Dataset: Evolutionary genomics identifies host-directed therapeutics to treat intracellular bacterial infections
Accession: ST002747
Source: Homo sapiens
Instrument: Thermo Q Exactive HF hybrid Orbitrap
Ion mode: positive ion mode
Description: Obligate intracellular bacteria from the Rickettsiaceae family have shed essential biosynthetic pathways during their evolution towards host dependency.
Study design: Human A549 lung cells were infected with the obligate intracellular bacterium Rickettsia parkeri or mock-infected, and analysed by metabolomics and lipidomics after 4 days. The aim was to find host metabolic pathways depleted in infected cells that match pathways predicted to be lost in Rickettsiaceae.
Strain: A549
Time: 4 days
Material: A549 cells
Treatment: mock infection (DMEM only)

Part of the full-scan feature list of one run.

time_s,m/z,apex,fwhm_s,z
606,524.4756,1.2e6,9,-
606,228.1047,7.6e5,10,-
607,1435.0371,3.4e6,7,-
607,836.7640,2.7e6,9,-
607,815.6536,1.1e6,7,-
607,224.1755,7.5e5,7,-
607,522.4597,2.1e6,7,-
607,480.2801,8.4e5,7,-
608,876.8006,9.8e6,10,1
608,523.4725,2.6e6,9,-
608,842.6711,1.6e6,8,1
608,820.3125,1.4e6,9,3
608,1482.0383,9.5e5,6,1
608,1504.0204,8.3e5,4,1
608,349.2045,7.6e5,8,-
608,821.1445,7.6e5,4,1
608,224.1945,7.2e5,8,-
608,549.4876,9.5e6,10,1
608,1499.0682,7.4e6,7,1
608,863.7851,2.8e6,10,-
608,1436.0397,2.5e6,9,-
608,896.8227,8.5e5,5,-
608,547.4720,6.1e6,9,-
608,893.8289,2.1e6,10,-
608,821.1865,9.4e5,5,-
609,1464.0628,1.8e6,7,-
609,822.0744,1.0e6,8,-
609,821.3155,9.2e5,7,3
609,1001.8279,8.8e5,5,-
609,845.3411,8.4e5,9,-
609,1444.0246,1.4e6,6,-
609,1437.0428,1.2e6,8,-
609,1466.0059,1.2e6,6,1
610,933.8570,2.2e6,11,-
610,848.1534,1.3e6,8,-
610,869.6886,7.9e5,7,-
610,575.5032,8.1e6,14,1
610,885.7719,6.0e6,22,-
610,998.8161,4.6e6,14,1
610,853.7131,2.7e6,10,-
610,846.3035,1.6e6,7,1
611,902.8168,9.2e6,12,1
611,548.4756,2.4e6,9,-
611,847.2081,1.5e6,3,-
611,982.8139,9.5e5,6,-
611,930.7926,9.5e5,5,-
611,867.6842,3.2e6,10,1
611,551.4954,7.8e5,11,-
611,301.7927,5.6e6,10,-
612,846.8290,2.6e6,7,-
612,1077.9300,1.1e6,7,1
612,884.7702,9.3e6,17,-
612,980.8053,2.7e6,6,1
612,521.5125,1.0e6,152,-
612,1052.9177,9.7e5,9,1
613,932.8547,8.7e6,11,-
613,601.5187,1.8e6,11,-
613,1488.0704,1.4e6,7,-
613,847.1819,1.0e6,7,-
613,854.7173,7.6e5,3,-
614,573.4878,1.5e6,12,1
614,438.3786,1.3e6,21,-
614,866.7598,8.7e5,9,-
614,349.2047,7.4e5,6,-
614,872.8503,1.4e6,14,-
615,928.8305,4.6e6,17,1
615,878.7242,4.4e6,7,1
615,872.8696,1.8e6,15,-
615,1051.9119,1.7e6,7,-
615,1487.0669,1.4e6,8,-
615,602.5225,7.9e5,4,-
615,928.7788,1.7e6,3,1
615,894.7030,1.1e6,15,-
616,877.7256,9.1e6,17,-
616,1024.8301,2.7e6,5,1
616,752.7124,7.6e5,9,-
616,960.8004,2.0e6,13,1
616,893.6997,1.6e6,16,-
617,911.7891,4.9e6,15,-
617,901.7264,2.2e6,7,1
617,1406.0100,1.8e6,5,1
617,1427.0494,8.0e5,5,-
617,927.7413,5.7e6,7,1
617,782.7232,1.6e6,7,-
617,1455.0109,1.4e6,8,1
617,1427.9903,1.3e6,5,1
617,1050.8464,1.3e6,5,1
617,873.8733,1.2e6,4,-
617,986.8177,1.1e6,7,-
617,874.2337,1.0e6,8,-
617,872.2890,9.4e5,8,-
618,987.8204,1.2e6,4,-
618,1426.0460,2.6e6,6,-
618,778.7280,2.6e6,10,-
618,523.4718,7.3e5,4,-
619,992.8640,1.0e7,6,1
619,1432.0258,2.4e6,6,-
619,1454.0065,1.6e6,8,-
619,230.6917,1.5e6,6,-
619,943.7149,1.2e6,6,1
